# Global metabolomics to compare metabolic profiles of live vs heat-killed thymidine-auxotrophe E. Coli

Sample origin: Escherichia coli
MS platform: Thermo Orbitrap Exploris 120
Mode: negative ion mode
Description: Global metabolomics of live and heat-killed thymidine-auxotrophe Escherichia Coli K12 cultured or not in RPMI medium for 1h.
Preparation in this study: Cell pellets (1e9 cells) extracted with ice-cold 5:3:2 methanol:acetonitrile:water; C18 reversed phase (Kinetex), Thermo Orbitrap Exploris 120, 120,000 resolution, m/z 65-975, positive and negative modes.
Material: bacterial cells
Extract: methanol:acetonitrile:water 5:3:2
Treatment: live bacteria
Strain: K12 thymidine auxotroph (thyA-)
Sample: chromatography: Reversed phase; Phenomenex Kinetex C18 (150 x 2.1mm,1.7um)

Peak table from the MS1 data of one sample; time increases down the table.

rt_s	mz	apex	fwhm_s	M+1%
226	402.849	3.1e5	2	27
226	606.747	2.8e5	2	43
226	264.905	2.7e5	2	-
226	323.042	2.5e5	2	-
226	103.004	2.4e5	3	-
226	243.069	2.4e5	2	-
226	546.780	2.3e5	1	44
226	303.036	2.0e5	2	-
226	280.866	2.0e5	3	26
226	420.972	1.7e5	3	-
226	528.936	1.7e5	1	-
226	85.008	1.7e5	1	-
226	526.774	1.6e5	2	-
226	221.067	1.5e5	6	-
226	444.805	1.5e5	2	-
226	386.836	1.4e5	1	-
226	666.714	1.4e5	2	-
226	748.682	1.2e5	1	-
226	242.176	1.1e5	4	-
226	411.257	1.1e5	1	-
226	352.774	9.8e4	2	-
226	668.875	9.7e4	1	-
226	542.744	9.6e4	2	-
226	709.101	9.4e4	1	-
226	168.972	9.3e4	2	-
226	263.909	9.3e4	2	-
226	120.974	8.6e4	1	-
226	224.948	7.9e4	3	-
226	302.871	7.7e4	4	-
226	422.968	6.7e4	2	-
226	346.875	6.3e4	2	-
226	538.751	4.7e5	2	38
226	325.038	3.9e5	2	-
226	227.202	2.7e5	22	-
226	242.903	2.6e5	4	-
226	125.900	2.0e5	6	-
226	292.818	1.6e5	2	-
226	125.899	1.6e5	5	-
226	171.103	1.4e5	11	-
226	385.005	1.2e5	1	-
226	622.715	1.0e5	1	-
226	444.971	8.1e4	2	-
226	246.949	8.1e4	1	-
226	470.854	7.4e4	1	-
226	504.771	7.1e4	1	-
226	73.029	6.8e4	6	-
226	156.916	6.5e4	2	-
226	234.859	2.5e5	3	-
226	154.919	2.3e5	2	-
226	174.954	2.1e5	4	-
226	253.217	1.7e5	18	-
226	216.909	1.6e5	2	-
226	260.874	1.6e5	2	-
226	226.943	1.5e5	2	-
226	127.897	9.6e4	5	-
226	176.901	8.0e4	2	-
226	212.877	7.9e4	2	-
226	98.025	7.8e4	31	-
226	250.833	6.6e4	2	-
226	558.758	3.5e5	2	41
226	156.997	2.0e5	7	-
226	368.879	1.4e5	2	-
226	156.943	1.3e5	8	-
226	502.775	1.2e5	2	-
226	294.815	1.2e5	3	-
226	366.883	9.1e4	2	-
226	664.718	8.0e4	2	-
226	144.977	7.8e4	5	-
226	213.150	7.3e4	2	-
226	286.910	6.5e4	2	-
227	454.787	3.7e5	2	27
227	300.874	3.3e5	5	-
227	522.783	2.8e5	2	27
227	158.993	2.4e5	5	-
227	442.810	2.2e5	3	42
227	279.870	2.1e5	4	-
227	478.786	2.0e5	2	40
227	178.859	1.6e5	1	-
227	462.816	1.5e5	3	-
227	500.779	1.4e5	3	-
227	234.820	1.4e5	9	-
227	420.806	1.2e5	3	-
227	323.876	1.0e5	2	-
227	536.756	9.1e4	3	-
227	133.014	8.3e4	5	-
227	143.108	8.2e4	11	-
227	301.874	7.8e4	4	-
227	196.885	6.5e4	3	-
227	196.976	6.2e4	2	-
227	157.123	3.9e5	2	-
227	96.976	3.8e5	8	-
227	181.940	2.3e5	4	-
227	440.814	2.1e5	3	-
227	616.729	1.4e5	2	-
227	99.971	1.3e5	6	-
227	258.837	1.2e5	4	-
227	584.745	1.2e5	2	-
227	158.891	1.1e5	2	-
227	164.889	1.1e5	6	-
227	158.925	8.8e4	3	-
227	458.779	8.6e4	3	-
227	396.818	7.9e4	4	-
227	161.890	7.5e4	3	-
227	282.787	7.0e4	4	-
227	88.988	3.3e5	4	-
227	180.860	3.2e5	4	-
227	116.934	3.0e5	6	-
227	310.855	2.1e5	4	-
227	182.862	1.4e5	4	-
227	278.784	1.3e5	4	-
227	274.786	1.2e5	4	-
227	311.856	1.2e5	3	-
227	276.784	1.1e5	3	-
227	255.837	8.6e4	2	-
227	256.836	8.4e4	3	-
227	284.914	8.0e4	4	-
227	179.857	7.2e4	5	-
227	282.782	6.9e4	3	-
227	574.105	6.5e4	5	-
228	312.856	2.9e5	4	-
228	315.254	2.6e5	2	-
228	177.860	2.3e5	5	-
228	174.861	2.0e5	5	-
228	306.857	2.0e5	4	-
228	280.785	1.7e5	3	-
228	277.785	1.5e5	3	-
228	308.855	1.3e5	3	-
228	179.860	1.3e5	5	-
228	575.104	1.3e5	4	-
228	573.103	9.2e4	3	-
228	572.104	8.8e4	4	-
228	252.838	8.4e4	2	-
228	318.858	7.7e4	2	-
228	299.878	7.5e4	4	-
228	130.931	7.1e4	4	-
228	257.176	6.6e4	6	-
228	162.888	6.4e4	4	-
228	254.836	6.2e4	2	-
228	279.786	6.0e4	3	-
228	198.897	4.6e5	6	-
228	354.861	2.9e5	3	-
228	319.884	2.9e5	4	-
228	178.859	2.6e5	2	-
228	171.139	2.4e5	3	-
228	418.810	2.3e5	3	36
228	460.820	2.1e5	2	28
228	390.829	2.0e5	6	26
228	416.815	2.0e5	3	31
228	356.858	1.6e5	3	-
228	472.798	1.4e5	5	39
228	518.791	1.3e5	3	34
228	314.858	1.3e5	3	-
228	182.857	1.2e5	4	-
228	582.749	1.2e5	3	-
228	259.917	9.0e4	4	-
228	329.288	8.3e4	4	-
228	596.723	7.4e4	2	-
228	271.228	6.7e4	3	-
228	258.918	6.4e5	4	-
228	378.852	6.2e5	3	27
228	240.907	5.2e5	4	-
228	376.856	4.8e5	2	18
228	392.824	4.7e5	5	29
228	256.922	4.5e5	5	-
228	316.889	3.1e5	5	-
228	436.821	3.0e5	5	33
228	552.771	2.7e5	5	31
228	356.848	2.3e5	5	34
228	309.856	2.1e5	4	-
228	294.896	2.1e5	5	-
228	520.787	2.0e5	3	-
228	212.926	2.0e5	8	-
228	458.825	1.4e5	2	-
228	614.733	1.3e5	2	-
228	352.866	1.2e5	2	-
228	276.884	1.1e5	3	-
228	534.760	1.0e5	5	35
228	441.813	7.6e4	2	-
228	382.550	7.0e4	2	-
228	359.019	6.4e4	4	-
228	556.763	6.4e4	3	-
228	199.897	6.2e4	4	-
228	498.784	6.0e4	3	-
228	254.927	3.8e5	5	-
228	291.903	2.1e5	4	-
228	374.860	1.1e5	4	-
228	516.795	9.4e4	3	-
228	219.106	9.0e4	9	-
228	580.753	7.8e4	3	-
228	241.907	6.3e4	4	-
228	578.757	6.3e4	2	-
229	237.916	3.0e5	5	12
229	550.775	1.5e5	4	34
229	185.155	1.2e5	8	-
229	234.920	1.1e5	7	-
229	269.212	8.5e4	5	-
229	214.859	7.3e4	8	-
229	343.798	6.4e4	8	-
229	338.795	6.6e5	9	-
229	339.796	4.3e5	9	-
229	532.764	1.3e5	5	36
229	257.922	8.0e4	3	-
229	314.893	7.1e4	5	-
229	403.556	6.7e4	4	-
229	361.010	6.0e4	4	-
229	216.854	5.7e5	9	-
229	354.852	4.8e5	5	34
229	195.811	3.6e5	6	-
229	191.020	1.4e5	8	-
229	293.899	1.1e5	5	-
229	514.798	6.7e4	4	-
229	213.880	6.3e4	6	-
229	137.010	6.2e4	6	-
229	201.802	6.1e4	5	-
229	94.981	5.9e5	10	-
229	197.808	5.3e5	5	-
229	342.798	3.8e5	8	-
229	199.805	2.6e5	6	-
229	372.862	1.5e5	6	-
229	217.854	1.4e5	9	-
229	177.949	1.0e5	9	-
229	530.769	8.3e4	5	-
229	184.986	7.4e4	7	-
229	470.802	6.4e4	5	-
230	199.170	2.1e5	3	-
230	76.970	7.6e4	9	-
230	334.798	5.1e5	8	-
230	98.967	1.6e5	10	-
230	255.822	1.3e5	6	-
230	150.890	1.2e5	6	-
230	143.916	6.3e4	7	-
230	294.831	1.8e5	6	-
230	426.022	8.9e4	6	-
230	222.121	6.3e4	10	-
230	357.023	6.1e4	6	-
231	241.217	2.0e5	21	-
231	341.796	1.7e5	9	-
231	176.936	1.2e5	8	-
231	352.856	3.5e5	6	-
231	78.959	1.5e5	10	-
231	196.895	1.2e5	6	-
231	161.100	3.8e5	10	9
231	257.819	1.1e5	7	-
231	335.797	9.9e4	8	-
231	217.003	6.4e4	4	-
231	463.883	6.3e4	7	-
231	337.797	6.2e5	9	-
231	208.935	2.2e5	8	-
231	464.882	7.0e4	7	-
232	154.928	8.7e4	7	-
232	353.856	8.2e4	7	-
232	295.831	6.0e4	6	-
232	336.796	3.6e5	8	-
232	176.884	7.7e4	8	-
232	466.883	9.2e4	8	-
232	213.186	8.2e4	18	-
232	106.041	7.9e4	2	-
233	92.928	7.0e5	3	-
233	256.902	1.1e5	7	-
234	174.887	2.0e5	10	-
235	238.870	4.4e5	11	-
235	65.015	3.7e5	24	6
235	178.859	7.1e4	1	-
236	274.879	2.4e5	15	-
236	92.928	7.1e5	2	-
236	117.929	4.9e5	2	-
236	339.003	1.7e5	9	19
236	273.883	1.3e5	21	-
236	120.032	3.7e5	8	-
236	99.006	2.3e5	7	-
237	100.986	6.5e4	10	-
237	195.906	5.7e5	14	10
237	272.883	5.7e5	26	-
237	127.001	5.4e5	7	-
237	119.947	1.1e5	14	-
237	198.893	6.0e4	6	-
238	116.972	2.6e5	9	-
238	118.970	1.1e5	7	-
238	74.962	9.3e4	19	-
238	162.893	5.9e5	11	-
238	222.937	8.0e4	17	-
238	181.009	6.5e4	18	-
239	117.929	4.9e5	10	-
239	192.911	2.0e5	36	-
240	161.894	2.7e5	13	-
241	162.893	6.7e5	3	-
241	161.022	1.5e5	8	-
241	94.981	2.8e5	2	-
242	116.930	9.5e4	2	-
242	160.893	4.6e5	15	-
242	127.001	4.1e5	2	-
243	94.981	2.6e5	6	-
243	238.870	4.0e5	6	-
243	83.025	2.4e5	6	-
244	160.893	5.1e5	2	-
244	116.930	7.1e4	1	-
245	132.900	1.6e5	11	-
245	106.041	1.7e5	12	-
245	160.893	5.4e5	3	-
245	98.972	1.7e5	2	-
246	120.032	3.5e5	4	-
246	161.894	3.1e5	6	-
246	126.965	5.8e5	6	-
248	117.929	4.2e5	2	-
248	161.894	3.2e5	2	-
248	256.846	1.1e5	25	-
248	65.015	1.8e5	15	-
248	103.040	1.7e5	3	-
248	120.032	3.4e5	2	-
249	160.893	5.5e5	2	-
249	159.894	5.0e5	17	-
249	112.986	1.9e5	4	-
249	161.894	3.3e5	3	-
250	234.872	4.2e5	24	-
251	159.894	5.4e5	2	-
251	83.025	3.2e5	2	-
251	121.030	9.9e4	2	-
251	156.895	5.0e5	21	-
251	98.972	1.4e5	4	-
251	341.796	8.6e4	38	-
252	234.872	4.3e5	2	-
252	164.896	3.5e5	21	-
252	89.024	2.1e5	14	-
252	160.893	5.7e5	3	-
252	94.981	2.1e5	7	-
252	112.986	2.1e5	10	-
253	136.892	6.9e5	10	-
253	159.894	5.7e5	2	-
253	135.895	2.4e5	4	-
254	126.965	6.0e5	2	-
254	109.041	1.1e5	8	-
254	234.872	4.5e5	3	-
254	103.040	1.7e5	9	-
254	121.030	9.5e4	6	17
254	156.895	5.1e5	4	-
255	141.017	6.8e5	4	-
255	98.972	1.1e5	18	-
255	66.010	1.8e5	6	-
256	339.796	2.0e5	43	-
256	160.893	6.3e5	6	-
256	239.871	3.0e5	55	-
256	126.965	5.9e5	2	-
256	234.872	4.5e5	1	-
257	334.798	2.6e5	45	4
257	96.970	1.9e5	9	-
257	93.021	1.5e5	3	-
257	109.041	6.7e4	2	-
257	126.965	6.0e5	2	-
257	159.894	5.8e5	4	-
257	156.895	5.5e5	4	-
258	234.872	4.2e5	2	-
258	159.894	5.8e5	2	-
258	109.041	9.5e4	2	-
259	238.870	5.2e5	32	-
259	234.872	4.4e5	3	-
259	160.893	6.0e5	1	-
260	159.894	6.0e5	2	-
261	89.024	2.0e5	1	-
261	121.030	1.1e5	11	-
261	160.893	6.5e5	2	-
261	156.895	5.2e5	3	-
261	336.796	1.8e5	45	-
261	112.986	2.2e5	2	-
262	161.894	3.7e5	19	-
262	160.893	6.0e5	3	-
262	234.872	4.5e5	2	-
262	101.024	1.1e5	3	-
262	136.892	5.0e5	2	-
262	103.040	1.6e5	3	-
263	68.014	1.5e5	24	-
263	103.040	1.6e5	2	-
264	136.892	4.5e5	1	-
264	234.872	4.2e5	2	-
264	127.001	3.6e5	2	-
264	156.895	5.5e5	3	-
265	141.017	5.7e5	2	-
265	127.001	3.4e5	1	-
265	126.965	5.9e5	4	-
265	136.892	5.2e5	5	-
265	112.986	2.0e5	3	-
265	94.981	1.7e5	1	-
266	93.021	1.6e5	10	-
266	103.040	1.4e5	1	-
266	159.894	5.7e5	5	-
266	141.017	5.3e5	1	-
266	89.024	1.9e5	6	-
266	94.981	1.6e5	1	-
267	160.893	6.1e5	2	-
267	109.041	8.8e4	20	-
267	156.895	5.2e5	7	-
267	112.986	2.1e5	4	-
267	96.970	1.8e5	16	-
267	127.001	3.4e5	2	-
268	141.017	5.3e5	2	-
268	234.872	4.0e5	1	-
268	103.040	1.6e5	2	-
269	234.872	4.3e5	2	-
269	160.893	6.0e5	2	-
269	127.001	3.4e5	4	-
269	103.040	1.4e5	1	6
